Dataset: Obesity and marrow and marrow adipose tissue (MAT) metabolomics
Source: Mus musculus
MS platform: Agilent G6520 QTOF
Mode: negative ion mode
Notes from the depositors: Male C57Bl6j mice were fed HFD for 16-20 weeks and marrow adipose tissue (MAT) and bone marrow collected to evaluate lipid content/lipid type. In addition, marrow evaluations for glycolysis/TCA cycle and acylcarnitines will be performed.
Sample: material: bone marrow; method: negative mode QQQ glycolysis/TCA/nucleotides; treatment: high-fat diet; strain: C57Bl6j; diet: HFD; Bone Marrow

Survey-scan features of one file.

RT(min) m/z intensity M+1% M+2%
8.45 624.834 1.4e3 - -
8.45 951.616 1.4e3 - -
8.45 552.860 1.3e3 - -
8.45 552.776 1.3e3 - -
8.46 428.933 2.8e3 - -
8.46 728.873 2.3e3 - -
8.46 534.818 1.8e3 - -
8.46 760.691 1.6e3 - -
8.46 762.870 1.5e3 - -
8.46 648.806 1.4e3 - -
8.46 863.679 1.3e3 - -
8.46 566.889 1.3e3 - -
8.48 622.801 3.6e3 - -
8.48 892.654 2.6e3 - -
8.48 680.867 2.3e3 - -
8.48 1023.612 2.0e3 - -
8.48 964.670 1.9e3 - -
8.48 976.619 1.8e3 - -
8.48 638.865 1.8e3 - -
8.48 1188.545 1.8e3 - -
8.48 1032.608 1.5e3 - -
8.48 1159.551 1.4e3 - -
8.48 1140.550 1.3e3 - -
8.48 750.723 1.3e3 - -
8.50 622.755 3.1e3 - -
8.50 1164.537 2.2e3 - -
8.50 947.629 1.9e3 - -
8.50 1166.542 1.6e3 - -
8.50 1001.608 1.6e3 - -
8.50 817.681 1.5e3 - -
8.50 962.635 1.4e3 - -
8.50 1187.544 1.4e3 - -
8.50 1026.594 1.3e3 - -
8.51 540.912 5.3e3 - -
8.51 876.674 3.0e3 - -
8.51 999.611 2.2e3 - -
8.51 759.692 2.1e3 - -
8.51 869.646 1.9e3 - -
8.51 966.652 1.9e3 - -
8.51 1130.574 1.9e3 - -
8.51 971.627 1.7e3 - -
8.51 576.815 1.6e3 - -
8.51 780.694 1.6e3 - -
8.51 1053.591 1.6e3 - -
8.51 931.671 1.4e3 - -
8.51 644.810 1.4e3 - -
8.51 616.815 1.2e3 - -
8.53 728.723 5.1e3 - -
8.53 860.686 2.3e3 - -
8.53 682.731 2.0e3 - -
8.53 1153.576 1.9e3 - -
8.53 268.926 1.9e3 - -
8.53 1076.594 1.9e3 - -
8.53 808.687 1.8e3 - -
8.53 936.648 1.7e3 - -
8.53 638.788 1.7e3 - -
8.53 694.801 1.7e3 - -
8.53 680.783 1.6e3 - -
8.53 1066.597 1.5e3 - -
8.53 1111.556 1.5e3 111 -
8.53 842.671 1.5e3 - -
8.53 1064.609 1.4e3 - -
8.55 1106.573 3.4e3 - -
8.55 1047.613 2.1e3 - -
8.55 964.674 2.0e3 - -
8.55 893.647 2.0e3 - -
8.55 1070.636 2.0e3 - -
8.55 996.609 1.9e3 - -
8.55 883.678 1.8e3 - -
8.55 1158.547 1.8e3 - -
8.55 1144.575 1.8e3 - -
8.55 1126.571 1.8e3 - -
8.55 878.676 1.8e3 - -
8.55 938.648 1.7e3 - -
8.55 1018.625 1.6e3 - -
8.55 989.642 1.6e3 - -
8.55 1034.590 1.6e3 - -
8.55 383.116 1.5e3 - -
8.55 678.722 1.5e3 - -
8.55 640.784 1.4e3 - -
8.55 969.637 1.4e3 - -
8.55 596.799 1.4e3 - -
8.55 723.741 1.3e3 - -
8.55 875.656 1.3e3 - -
8.56 776.728 4.3e3 - -
8.56 882.693 3.8e3 - -
8.56 768.714 3.4e3 - -
8.56 826.697 2.9e3 - -
8.56 566.790 2.8e3 - -
8.56 941.647 2.2e3 - -
8.56 518.864 2.2e3 - -
8.56 1024.612 2.1e3 - -
8.56 832.687 2.0e3 - -
8.56 889.654 1.9e3 - -
8.56 859.684 1.9e3 - -
8.56 1036.634 1.8e3 - -
8.56 1136.578 1.7e3 - -
8.56 898.690 1.6e3 - -
8.56 451.983 1.6e3 - -
8.56 967.631 1.4e3 - -
8.56 975.625 1.3e3 - -
8.58 1048.606 5.1e3 37 40
8.58 564.871 4.2e3 - -
8.58 652.796 3.7e3 - -
8.58 164.979 3.3e3 - -
8.58 1156.544 2.5e3 - -
8.58 411.992 2.5e3 - -
8.58 580.824 2.4e3 - -
8.58 782.700 2.1e3 - -
8.58 918.650 2.1e3 82 -
8.58 888.656 1.9e3 - -
8.58 1100.582 1.9e3 - -
8.58 1019.613 1.8e3 101 -
8.58 1182.552 1.6e3 76 103
8.58 1176.578 1.6e3 - -
8.58 719.744 1.5e3 - -
8.58 1165.535 1.5e3 - -
8.59 816.715 5.4e3 - -
8.59 498.822 4.9e3 - -
8.59 498.902 4.8e3 - -
8.59 474.860 4.2e3 - -
8.59 440.863 4.0e3 - -
8.59 932.651 2.5e3 - -
8.59 786.690 2.5e3 - -
8.59 1038.608 2.2e3 - -
8.59 838.663 1.7e3 - -
8.59 984.642 1.7e3 - -
8.59 744.745 1.7e3 - -
8.59 950.614 1.6e3 - -
8.59 1135.567 1.5e3 - -
8.59 1071.609 1.3e3 - -
8.59 1074.587 1.3e3 - -
8.61 368.895 6.3e3 - -
8.61 416.902 5.2e3 - -
8.61 864.705 3.7e3 - -
8.61 940.655 2.8e3 - -
8.61 606.787 2.4e3 - -
8.61 1194.558 2.1e3 - -
8.61 912.658 2.0e3 - -
8.61 984.629 1.8e3 - -
8.61 825.715 1.7e3 - -
8.61 965.646 1.7e3 - -
8.61 854.686 1.6e3 - -
8.61 837.672 1.6e3 - -
8.61 822.684 1.6e3 - -
8.61 1004.643 1.5e3 - -
8.61 1043.608 1.5e3 - -
8.61 907.672 1.4e3 - -
8.61 1062.614 1.4e3 - -
8.63 506.835 6.3e3 - -
8.63 564.795 5.5e3 - -
8.63 546.829 4.9e3 - -
8.63 670.761 4.0e3 - -
8.63 874.678 3.2e3 - -
8.63 712.752 3.0e3 - -
8.63 770.711 2.5e3 - -
8.63 990.630 2.4e3 - -
8.63 460.828 2.4e3 - -
8.63 810.705 2.1e3 - -
8.63 994.619 2.1e3 - -
8.63 861.665 2.0e3 - -
8.63 777.711 1.9e3 - -
8.63 855.681 1.8e3 - -
8.63 1014.631 1.7e3 - -
8.63 1101.579 1.7e3 111 -
8.63 863.669 1.6e3 - -
8.63 960.647 1.6e3 - -
8.63 1110.584 1.5e3 - -
8.63 1120.588 1.4e3 79 -
8.63 740.689 1.4e3 - -
8.63 928.640 1.4e3 - -
8.63 887.664 1.3e3 - -
8.63 871.657 1.3e3 - -
8.64 434.866 6.1e3 - -
8.64 540.830 5.2e3 - -
8.64 588.837 4.4e3 - -
8.64 830.680 2.3e3 - -
8.64 508.858 2.3e3 - -
8.64 924.657 2.1e3 - -
8.64 1072.603 2.1e3 - -
8.64 908.674 2.0e3 - -
8.64 694.794 1.8e3 - -
8.64 944.628 1.8e3 - -
8.64 753.729 1.7e3 - -
8.64 914.649 1.6e3 - -
8.64 1196.549 1.5e3 - -
8.64 845.643 1.5e3 - -
8.64 347.887 1.4e3 - -
8.66 1046.614 6.1e3 - -
8.66 482.873 4.9e3 - -
8.66 1154.566 4.5e3 41 -
8.66 758.745 4.2e3 - -
8.66 922.671 3.4e3 - -
8.66 778.708 3.3e3 - -
8.66 720.728 3.0e3 - -
8.66 752.752 2.9e3 - -
8.66 1104.578 2.6e3 - -
8.66 1192.564 2.5e3 - -
8.66 1042.605 1.9e3 - -
8.66 704.752 1.8e3 - -
